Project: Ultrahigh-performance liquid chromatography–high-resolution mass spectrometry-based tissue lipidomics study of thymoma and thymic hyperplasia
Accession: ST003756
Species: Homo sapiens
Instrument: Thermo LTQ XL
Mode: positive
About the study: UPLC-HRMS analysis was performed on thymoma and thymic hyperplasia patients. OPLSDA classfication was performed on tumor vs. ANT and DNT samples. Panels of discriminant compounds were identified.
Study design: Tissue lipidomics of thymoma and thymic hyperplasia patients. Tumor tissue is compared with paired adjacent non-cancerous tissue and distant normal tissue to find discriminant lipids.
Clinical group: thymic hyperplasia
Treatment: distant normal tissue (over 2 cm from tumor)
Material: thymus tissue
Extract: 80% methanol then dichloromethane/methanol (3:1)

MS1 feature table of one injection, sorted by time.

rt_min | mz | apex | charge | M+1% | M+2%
16.81 | 874.649 | 2.2e4 | 1 | 75 | -
16.81 | 822.733 | 1.5e4 | - | - | -
16.81 | 874.596 | 1.4e4 | 3 | 135 | -
16.81 | 900.938 | 1.4e4 | - | - | -
16.81 | 338.325 | 1.1e4 | - | - | -
16.81 | 942.845 | 1.1e4 | - | - | -
16.81 | 602.490 | 7.9e3 | - | - | -
16.81 | 283.548 | 6.6e3 | - | - | -
16.81 | 945.856 | 6.5e3 | - | - | -
16.81 | 283.645 | 5.8e3 | - | - | -
16.83 | 848.807 | 3.6e4 | - | - | -
16.83 | 854.728 | 3.2e4 | 1 | 38 | -
16.83 | 905.824 | 2.9e4 | - | - | -
16.83 | 901.757 | 2.3e4 | 1 | 55 | -
16.83 | 874.673 | 2.1e4 | - | - | -
16.83 | 875.695 | 2.1e4 | - | - | -
16.83 | 442.399 | 1.9e4 | - | - | -
16.83 | 428.336 | 1.8e4 | - | - | -
16.83 | 918.811 | 1.6e4 | 1 | 43 | -
16.83 | 444.398 | 1.6e4 | - | - | -
16.83 | 856.777 | 1.2e4 | - | - | -
16.83 | 875.085 | 1.2e4 | - | - | -
16.83 | 884.777 | 1.1e4 | - | - | -
16.83 | 958.877 | 1.1e4 | - | - | -
16.83 | 1046.853 | 8.0e3 | - | - | -
16.84 | 875.917 | 2.0e4 | - | - | -
16.84 | 238.095 | 9.3e3 | - | - | -
16.84 | 956.826 | 7.1e3 | - | - | -
16.84 | 601.444 | 5.5e3 | - | - | -
16.86 | 875.744 | 3.4e4 | - | - | -
16.86 | 955.851 | 1.6e4 | - | - | -
16.86 | 978.846 | 7.8e3 | - | - | -
16.86 | 945.828 | 7.3e3 | - | - | -
16.86 | 458.438 | 5.2e3 | - | - | -
16.87 | 384.337 | 2.7e4 | - | - | -
16.87 | 444.423 | 5.4e3 | - | - | -
16.89 | 429.433 | 1.4e4 | - | - | -
16.89 | 102.981 | 9.8e3 | - | - | -
16.90 | 339.333 | 8.9e3 | - | - | -
16.90 | 979.848 | 6.0e3 | - | - | -
16.90 | 984.896 | 4.9e3 | - | - | -
16.90 | 434.324 | 4.2e3 | - | - | -
16.92 | 914.815 | 2.9e4 | 1 | 62 | -
16.92 | 200.141 | 1.6e4 | - | - | -
16.92 | 874.686 | 9.2e3 | - | - | -
16.92 | 981.865 | 6.3e3 | - | - | -
16.92 | 267.983 | 5.7e3 | - | - | -
16.92 | 331.340 | 4.4e3 | - | - | -
16.92 | 198.193 | 4.1e3 | - | - | -
16.93 | 916.830 | 4.1e4 | 1 | 61 | 23
16.93 | 384.366 | 8.8e3 | - | - | -
16.93 | 931.770 | 6.8e3 | - | - | -
16.93 | 893.755 | 6.3e3 | - | - | -
16.93 | 841.727 | 5.5e3 | - | - | -
16.93 | 195.123 | 5.5e3 | - | - | -
16.93 | 198.355 | 4.5e3 | - | - | -
16.93 | 337.329 | 3.0e3 | - | - | -
16.95 | 103.094 | 6.5e3 | - | - | -
16.95 | 152.070 | 5.2e3 | - | - | -
16.96 | 384.321 | 1.1e4 | - | - | -
16.96 | 815.711 | 4.3e3 | - | - | -
16.96 | 102.131 | 4.0e3 | - | - | -
16.98 | 709.515 | 8.5e3 | - | - | -
16.98 | 429.374 | 4.8e3 | - | - | -
16.99 | 168.123 | 5.9e3 | - | - | -
17.01 | 876.641 | 1.3e4 | - | - | -
17.01 | 902.730 | 1.0e4 | 1 | 87 | -
17.02 | 338.333 | 1.5e4 | - | - | -
17.02 | 902.923 | 1.3e4 | - | - | -
17.02 | 1047.867 | 8.0e3 | - | - | -
17.02 | 384.376 | 7.8e3 | - | - | -
17.02 | 241.558 | 7.2e3 | - | - | -
17.04 | 100.650 | 3.9e4 | - | - | -
17.04 | 198.277 | 3.0e4 | - | - | -
17.04 | 905.857 | 2.6e4 | - | - | -
17.04 | 219.203 | 2.4e4 | - | - | -
17.04 | 907.839 | 2.3e4 | 1 | 30 | -
17.04 | 903.759 | 1.8e4 | 1 | 65 | -
17.04 | 930.824 | 1.3e4 | - | - | -
17.04 | 219.454 | 1.2e4 | - | - | -
17.04 | 385.340 | 1.1e4 | - | - | -
17.04 | 338.328 | 1.0e4 | - | - | -
17.04 | 380.316 | 8.6e3 | - | - | -
17.04 | 198.358 | 6.7e3 | - | - | -
17.04 | 933.787 | 5.8e3 | - | - | -
17.04 | 877.107 | 4.6e3 | - | - | -
17.05 | 903.793 | 2.7e4 | 1 | 66 | -
17.05 | 877.739 | 2.5e4 | - | - | -
17.05 | 956.861 | 2.2e4 | 1 | 84 | -
17.05 | 903.883 | 1.3e4 | - | - | -
17.05 | 225.707 | 1.1e4 | - | - | -
17.05 | 960.894 | 9.5e3 | - | - | -
17.05 | 920.825 | 9.1e3 | 1 | 59 | -
17.05 | 198.195 | 8.5e3 | - | - | -
17.05 | 223.149 | 7.7e3 | - | - | -
17.05 | 453.387 | 6.6e3 | - | - | -
17.05 | 212.699 | 5.9e3 | - | - | -
17.05 | 910.780 | 5.2e3 | - | - | -
17.05 | 161.071 | 4.9e3 | - | - | -
17.05 | 283.548 | 4.8e3 | - | - | -
